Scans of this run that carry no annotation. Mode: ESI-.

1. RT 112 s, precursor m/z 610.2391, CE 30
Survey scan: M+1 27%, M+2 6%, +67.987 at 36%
152.9957 333
196.0377 50
262.0100 74
277.2173 999
280.0204 71
455.2177 102
474.2631 394
542.2501 473

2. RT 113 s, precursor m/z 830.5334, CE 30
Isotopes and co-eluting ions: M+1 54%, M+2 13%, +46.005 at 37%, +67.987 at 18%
196.0378 50
277.2174 999
474.2628 188

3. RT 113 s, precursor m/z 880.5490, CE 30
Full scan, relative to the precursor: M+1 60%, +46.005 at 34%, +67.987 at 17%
75.9320 56
137.8958 61
148.8089 98
148.8169 126
148.8248 145
148.8330 315
148.8412 160
148.8492 134
148.8571 103
186.9699 54
196.0380 89
197.9442 53
265.2724 54
277.2172 999
298.8555 64
376.1373 55
472.9875 50
474.2632 242
664.5472 66
771.8776 72
800.8795 61

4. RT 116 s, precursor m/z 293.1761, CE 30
96.9600 513
113.0970 134
220.1469 343
221.1547 851
236.1055 523
249.2229 40
293.1794 999

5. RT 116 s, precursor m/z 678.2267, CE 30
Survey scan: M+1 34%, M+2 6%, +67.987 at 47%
152.9953 228
153.0543 59
196.0380 70
261.8053 55
276.9937 59
277.2174 999
344.8159 59
408.1341 88
433.3355 66
455.2180 99
474.2632 639
522.4357 60
536.0533 67
536.7604 61
542.2504 813
610.2384 78
639.6372 66

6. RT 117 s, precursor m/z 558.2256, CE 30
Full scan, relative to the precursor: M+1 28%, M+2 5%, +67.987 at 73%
122.0224 50
148.8082 71
148.8153 98
148.8223 135
148.8289 208
148.8371 209
148.8439 135
148.8510 101
148.8579 72
148.8710 49
152.9958 427
196.0378 58
214.0491 65
258.9310 49
277.2174 999
431.3175 45
460.7633 58
474.2629 79
558.2257 67

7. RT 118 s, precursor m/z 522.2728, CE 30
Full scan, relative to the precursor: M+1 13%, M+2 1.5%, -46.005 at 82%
78.9588 61
152.9957 999
153.9990 207
154.9999 298
171.0062 56
435.2421 189

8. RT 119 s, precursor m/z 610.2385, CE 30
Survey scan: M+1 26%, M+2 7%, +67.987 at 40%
152.9957 528
196.0379 46
262.0105 150
277.2174 999
279.2328 94
280.0200 137
455.2179 182
474.2625 500
494.9539 40
542.2499 625
542.2953 41

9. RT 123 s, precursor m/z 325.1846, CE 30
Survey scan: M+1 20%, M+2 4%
183.0121 48
325.1843 999

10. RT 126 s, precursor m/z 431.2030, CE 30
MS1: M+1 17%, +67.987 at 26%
80.0726 62
112.9855 477
136.0166 132
148.8105 113
148.8181 165
148.8282 256
148.8382 239
148.8477 136
148.8561 120
148.8657 75
152.9959 142
158.9786 69
173.8125 66
222.8575 65
239.0717 67
277.2174 174
286.2455 69
295.2279 999
317.2103 296
363.2165 173

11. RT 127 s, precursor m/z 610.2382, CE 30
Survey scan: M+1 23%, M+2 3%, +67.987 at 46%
85.9007 57
152.9958 595
155.8100 64
163.9258 54
249.7646 71
262.0110 165
277.2174 999
279.2332 138
280.0213 123
311.9756 63
446.2085 65
455.2202 185
474.2621 389
541.8040 64
542.2500 742

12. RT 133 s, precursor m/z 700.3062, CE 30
112.9854 999
279.2319 58

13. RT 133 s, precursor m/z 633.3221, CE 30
112.9854 999
113.9886 70
148.8333 57

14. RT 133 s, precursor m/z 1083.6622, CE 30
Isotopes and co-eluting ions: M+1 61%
279.2329 999
504.3096 463

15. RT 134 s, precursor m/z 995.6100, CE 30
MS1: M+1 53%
279.2329 999
476.2782 151

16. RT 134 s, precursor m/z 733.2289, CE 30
295.0617 879
412.3076 993
633.6595 999
641.8193 877

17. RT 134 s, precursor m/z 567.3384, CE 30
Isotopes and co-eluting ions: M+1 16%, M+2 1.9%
279.2329 425
280.2364 999
281.2393 604
282.2420 470
507.3184 140

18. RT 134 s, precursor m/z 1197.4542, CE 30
287.2128 717
297.0615 821
394.9022 804
580.8190 999
826.5269 802
963.4999 986

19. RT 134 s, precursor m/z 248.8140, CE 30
76.0500 254
82.3291 216
85.9033 244
91.1635 258
91.3696 209
95.8526 230
98.4452 262
99.5489 212
132.4377 234
135.4174 233
139.3344 244
152.3747 258
173.4848 999
173.4938 368
183.1058 255
239.4859 290

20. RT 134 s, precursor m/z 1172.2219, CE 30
82.0204 209
89.9941 221
108.9464 245
140.0123 243
148.8073 226
148.8164 438
148.8257 954
148.8369 999
148.8469 365
148.8569 462
152.9650 224
156.9474 265
328.0284 236
350.3963 275
374.9888 240
418.8047 378
456.7159 252
499.8677 234
1000.2423 261

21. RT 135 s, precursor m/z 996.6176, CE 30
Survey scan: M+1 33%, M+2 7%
279.2330 999
280.2363 557
476.2782 131
477.2817 115

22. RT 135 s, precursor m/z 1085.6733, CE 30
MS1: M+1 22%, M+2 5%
242.0798 40
279.2329 999
280.2363 762
281.2392 202
504.3096 293
505.3130 363
506.3156 230

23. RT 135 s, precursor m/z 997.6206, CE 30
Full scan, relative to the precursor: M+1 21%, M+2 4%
279.2330 999
280.2364 852
281.2393 253
476.2781 105
477.2818 120
478.2846 81

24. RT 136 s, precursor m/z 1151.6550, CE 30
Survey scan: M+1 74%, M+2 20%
91.0396 51
112.9854 999
129.1299 52
265.8753 66
279.2329 400
504.3098 203
517.9323 54
543.3100 55

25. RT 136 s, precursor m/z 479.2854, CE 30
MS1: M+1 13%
279.2330 273
280.2364 999
281.2393 578
282.2420 743

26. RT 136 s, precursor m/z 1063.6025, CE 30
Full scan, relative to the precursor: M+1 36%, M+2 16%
148.8296 56
148.8407 46
279.2329 999
476.2782 430

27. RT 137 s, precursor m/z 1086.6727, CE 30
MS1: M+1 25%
279.2329 999
280.2364 997
281.2393 433
282.2423 86
504.3105 238
505.3129 353
506.3153 328
507.3192 137

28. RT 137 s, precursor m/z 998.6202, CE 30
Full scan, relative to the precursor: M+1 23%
152.9955 79
214.0487 43
279.2329 921
280.2364 999
281.2394 445
282.2422 90
476.2785 61
477.2817 126
478.2838 144
479.2887 81

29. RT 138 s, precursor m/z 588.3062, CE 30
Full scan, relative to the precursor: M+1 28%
279.2329 999
476.2775 76

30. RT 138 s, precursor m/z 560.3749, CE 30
279.2329 999
476.2795 45

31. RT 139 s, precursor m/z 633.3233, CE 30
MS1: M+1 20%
112.9854 999
113.9885 57
279.2325 51
280.2364 56

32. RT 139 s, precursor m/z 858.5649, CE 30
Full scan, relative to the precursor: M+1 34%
279.2330 999
476.2798 95

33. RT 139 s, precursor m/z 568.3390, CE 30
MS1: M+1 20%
279.2331 411
280.2363 787
281.2394 999
282.2420 489
283.2452 313
508.3215 153

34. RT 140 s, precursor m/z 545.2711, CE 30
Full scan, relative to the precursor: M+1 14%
279.2329 400
280.2364 999
477.2800 81

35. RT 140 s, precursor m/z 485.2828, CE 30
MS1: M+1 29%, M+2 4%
485.1999 6
485.2827 999
485.3661 7

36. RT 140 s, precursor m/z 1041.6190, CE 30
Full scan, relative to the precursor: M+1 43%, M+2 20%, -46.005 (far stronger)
78.9588 42
152.9957 999
171.0065 53
435.2516 768
522.2838 171

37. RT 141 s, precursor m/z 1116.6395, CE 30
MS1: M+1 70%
152.9958 323
189.8007 41
231.7774 41
241.0120 161
281.2490 246
315.0490 185
438.8190 43
457.7640 47
597.3044 999
675.4997 48
694.7161 47

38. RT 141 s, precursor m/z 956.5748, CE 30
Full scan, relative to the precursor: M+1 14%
103.0326 40
135.9945 43
214.0477 42
279.2329 902
280.2364 999
281.2394 514
282.2415 80
331.2916 43
405.9306 49
476.2793 57
477.2817 100
478.2877 170
479.2957 123
684.4916 41
887.3096 43

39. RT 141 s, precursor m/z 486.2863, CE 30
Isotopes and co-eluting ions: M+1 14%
486.2025 7
486.2860 999
486.3684 7

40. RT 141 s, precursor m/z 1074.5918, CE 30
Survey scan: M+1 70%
114.1303 63
146.9165 56
148.8145 131
148.8247 160
148.8364 231
148.8468 107
148.8562 54
152.9958 373
170.0517 56
241.0120 126
279.2331 157
280.2363 79
281.2486 181
313.3024 59
315.0476 239
355.6502 50
366.3218 59
399.1398 59
504.3102 72
512.8533 61
597.3047 999
959.9973 59

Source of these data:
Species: Helicoverpa armigera
MS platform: Thermo Fusion Tribrid Orbitrap
Run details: treatment: artificial diet with rCanPI-7 protease inhibitor; time: late response (48 h); material: whole larvae; method: negative mode; medium: artificial diet; chromatography: Reversed phase; ACQUITY UPLC HSS T3 (100 x 2.1mm,1.8um)
Study: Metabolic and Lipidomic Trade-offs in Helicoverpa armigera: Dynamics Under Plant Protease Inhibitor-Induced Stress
